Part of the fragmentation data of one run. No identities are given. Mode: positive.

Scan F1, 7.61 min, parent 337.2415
m/e          height
95.103       0.21
127.959      0.21
175.147      0.20
224.124      1.00
234.896      0.21
259.127      0.26
295.192      0.27
296.077      0.22
300.746      0.21
313.200      0.30
314.203      0.34
314.931      0.20
331.221      0.40
332.216      0.28

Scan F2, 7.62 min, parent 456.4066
m/e          height
109.096      0.38
200.200      0.39
227.196      0.75
228.229      0.81
256.260      0.86
283.261      0.57
295.193      0.62
296.192      0.42
297.152      0.35
313.207      1.00
331.215      0.91
332.219      0.63
333.215      0.44
369.227      0.38

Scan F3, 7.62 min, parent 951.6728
m/e          height
212.175      0.06
294.938      0.05
313.263      0.09
343.189      0.06
353.264      0.14
354.266      0.06
619.371      0.07
621.390      1.00
621.943      0.06
622.390      0.42
623.066      0.06
623.404      0.14
744.404      0.06
787.909      0.07

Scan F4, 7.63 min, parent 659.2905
m/e          height
267.120      0.89
268.125      0.21
282.274      0.24
323.183      0.43
324.184      0.17
329.214      0.18
353.263      0.53
378.325      0.18
415.172      0.33
433.185      0.31
514.386      0.21
527.297      0.19
528.304      0.20
659.282      1.00

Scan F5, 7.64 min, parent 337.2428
m/e          height
161.100      0.12
171.031      0.12
188.214      0.11
224.127      1.00
225.132      0.28
226.932      0.11
279.129      0.12
289.887      0.15
295.193      0.17
302.141      0.12
311.195      0.17
312.218      0.15
313.204      0.27
331.210      0.32

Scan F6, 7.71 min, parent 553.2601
m/e          height
104.107      0.07
136.082      0.06
155.017      0.06
182.093      0.06
184.067      0.10
237.160      0.06
246.042      0.06
341.175      0.10
382.174      0.06
382.256      0.07
419.182      0.11
538.864      0.07
551.330      0.06
553.253      1.00

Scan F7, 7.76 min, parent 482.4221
m/e          height
96.052       0.34
148.008      0.34
149.133      0.32
196.169      0.34
200.200      0.35
202.103      0.32
235.176      0.30
241.143      0.30
256.270      0.34
339.353      0.42
343.215      0.31
355.227      0.33
422.414      0.36
482.423      1.00

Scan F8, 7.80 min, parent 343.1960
m/e          height
123.084      0.70
154.935      0.62
160.012      0.74
179.107      0.63
193.031      0.64
196.041      0.64
198.228      0.71
211.061      0.66
215.073      0.74
227.094      0.60
258.945      0.70
309.326      0.62
340.390      0.59
341.393      1.00

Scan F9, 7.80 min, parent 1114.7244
m/e          height
205.108      0.05
295.208      0.04
336.129      0.05
359.978      0.05
419.244      0.04
478.314      0.04
478.421      1.00
479.428      0.32
480.433      0.10
482.418      0.08
580.421      0.08
583.412      0.06
666.708      0.05
683.344      0.04

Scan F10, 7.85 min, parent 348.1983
m/e          height
125.098      0.14
127.027      0.14
197.120      0.16
207.144      0.14
217.050      0.12
219.174      1.00
225.042      0.15
279.099      0.12
284.105      0.13
290.687      0.15
303.255      0.14
335.150      0.14
336.150      0.12
348.197      0.15

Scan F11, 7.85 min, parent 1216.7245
m/e          height
204.086      0.07
534.188      0.10
553.254      0.21
562.461      0.08
577.489      0.08
580.420      1.00
580.499      0.09
580.539      0.09
581.422      0.64
582.413      0.18
621.388      0.47
622.401      0.17
679.402      0.11
767.739      0.08

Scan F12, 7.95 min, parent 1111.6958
m/e          height
147.073      0.08
186.076      0.08
378.280      0.10
442.469      0.09
580.419      1.00
581.334      0.10
581.426      0.55
582.413      0.15
583.432      0.11
587.600      0.08
594.495      0.09
752.392      0.10
965.683      0.10
994.825      0.10

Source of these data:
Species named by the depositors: Bryozoan and Tunicates
Instrument: maXis
Preparation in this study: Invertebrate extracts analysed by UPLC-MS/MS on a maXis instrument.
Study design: Extracts of bryozoan and tunicate invertebrates from a reef were profiled by UPLC-MS/MS for molecular networking.
Run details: method: UPLC-MS/MS, maXis; material: invertebrate extract (bryozoan or tunicate)
Dataset: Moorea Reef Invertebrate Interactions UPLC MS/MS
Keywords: SILAC, Yeast
Repository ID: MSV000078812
